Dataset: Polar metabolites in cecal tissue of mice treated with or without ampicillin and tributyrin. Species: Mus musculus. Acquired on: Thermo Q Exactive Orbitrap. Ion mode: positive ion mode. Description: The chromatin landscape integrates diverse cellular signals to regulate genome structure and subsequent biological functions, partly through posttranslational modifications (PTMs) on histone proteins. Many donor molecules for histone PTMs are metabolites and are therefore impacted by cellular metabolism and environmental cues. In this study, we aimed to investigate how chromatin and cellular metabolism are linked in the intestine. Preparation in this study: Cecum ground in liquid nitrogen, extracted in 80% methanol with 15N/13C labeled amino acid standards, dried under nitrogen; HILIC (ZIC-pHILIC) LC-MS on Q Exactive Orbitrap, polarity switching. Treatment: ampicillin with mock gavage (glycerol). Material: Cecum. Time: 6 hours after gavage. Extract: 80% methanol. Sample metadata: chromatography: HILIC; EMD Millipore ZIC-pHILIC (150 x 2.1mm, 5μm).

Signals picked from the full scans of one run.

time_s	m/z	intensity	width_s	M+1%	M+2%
86	102.091	1.5e5	79	-	-
109	194.085	2.6e5	19	8	-
112	655.315	5.0e5	7	49	-
112	766.535	4.3e5	7	-	-
112	491.292	2.5e5	11	28	-
112	793.551	1.0e5	5	-	-
112	704.558	8.3e4	7	-	-
113	843.515	5.9e5	14	48	-
113	701.512	4.3e5	18	45	-
113	794.567	4.3e5	9	-	-
113	845.531	3.8e5	13	47	-
113	725.511	3.3e5	16	43	-
113	447.287	3.1e5	18	21	-
113	521.266	3.0e5	13	-	-
113	624.506	2.8e5	11	-	-
113	753.542	2.7e5	11	63	-
113	841.500	2.4e5	13	47	-
113	672.342	2.4e5	9	-	-
113	729.542	2.3e5	13	-	-
113	703.525	2.2e5	11	52	-
113	445.271	2.1e5	11	-	-
113	469.272	2.0e5	13	-	-
113	695.504	2.0e5	11	-	-
113	749.587	1.6e5	11	-	-
113	727.525	1.6e5	13	-	-
113	652.537	1.5e5	7	-	-
113	752.525	1.3e5	9	-	-
113	647.503	1.3e5	9	-	-
113	726.543	1.3e5	11	-	-
113	809.583	1.3e5	7	-	-
113	778.541	1.1e5	7	-	-
113	702.543	1.1e5	7	-	-
113	728.558	9.7e4	7	-	-
113	833.585	8.7e4	9	59	-
113	781.554	8.6e4	5	-	-
113	757.480	8.6e4	9	-	-
113	799.599	8.5e4	7	-	-
113	811.598	8.1e4	9	-	-
113	530.288	7.8e4	5	-	-
113	737.547	7.1e4	9	-	-
113	586.527	6.9e4	5	-	-
115	389.305	1.3e5	13	32	-
115	810.527	7.2e5	13	48	-
115	625.519	6.4e5	16	36	-
115	825.506	6.0e5	13	49	-
115	795.517	5.4e5	14	45	-
115	858.527	5.2e5	13	64	-
115	783.496	5.1e5	14	48	-
115	769.555	4.8e5	13	-	-
115	777.506	3.5e5	13	56	-
115	827.522	3.4e5	11	38	-
115	692.522	3.0e5	14	38	-
115	793.501	2.9e5	13	58	-
115	512.277	2.8e5	11	30	-
115	740.523	2.8e5	13	38	-
115	817.501	2.3e5	13	41	-
115	650.521	2.0e5	7	-	-
115	823.491	1.9e5	11	46	-
115	730.542	1.8e5	11	-	-
115	799.491	1.7e5	11	-	-
115	865.501	1.5e5	11	-	-
115	539.277	1.5e5	11	-	-
115	759.495	1.4e5	9	-	-
115	724.527	1.4e5	9	-	-
115	866.536	1.3e5	9	-	-
115	799.549	1.3e5	9	-	-
115	612.543	1.3e5	5	-	-
115	587.540	1.2e5	7	-	-
115	717.525	1.1e5	11	-	-
115	490.293	1.1e5	9	-	-
115	783.570	1.1e5	9	-	-
115	440.268	1.1e5	9	-	-
115	809.545	1.0e5	7	-	-
115	758.538	1.0e5	7	-	-
115	526.293	1.0e5	9	-	-
115	467.256	8.4e4	9	-	-
115	589.555	8.1e4	5	-	-
115	780.520	7.8e4	9	-	-
115	493.271	7.6e4	9	-	-
117	387.289	5.5e5	13	30	-
117	361.274	4.5e5	14	24	-
117	311.258	2.6e5	16	18	-
117	363.290	2.5e5	14	21	-
117	335.258	1.6e5	14	22	-
117	359.258	1.6e5	14	30	-
117	365.305	7.1e4	14	26	-
117	785.511	6.1e5	13	-	-
117	623.504	6.0e5	16	-	-
117	773.531	5.6e5	18	-	-
117	834.529	5.3e5	13	63	-
117	771.516	3.9e5	14	-	-
117	816.576	3.7e5	13	56	-
117	813.578	3.0e5	14	-	-
117	775.493	2.3e5	13	42	-
117	789.577	2.1e5	9	-	-
117	755.521	1.8e5	9	-	-
117	753.507	1.7e5	7	-	-
117	583.509	1.5e5	13	-	-
117	787.526	1.4e5	11	-	-
117	488.325	1.4e5	11	-	-
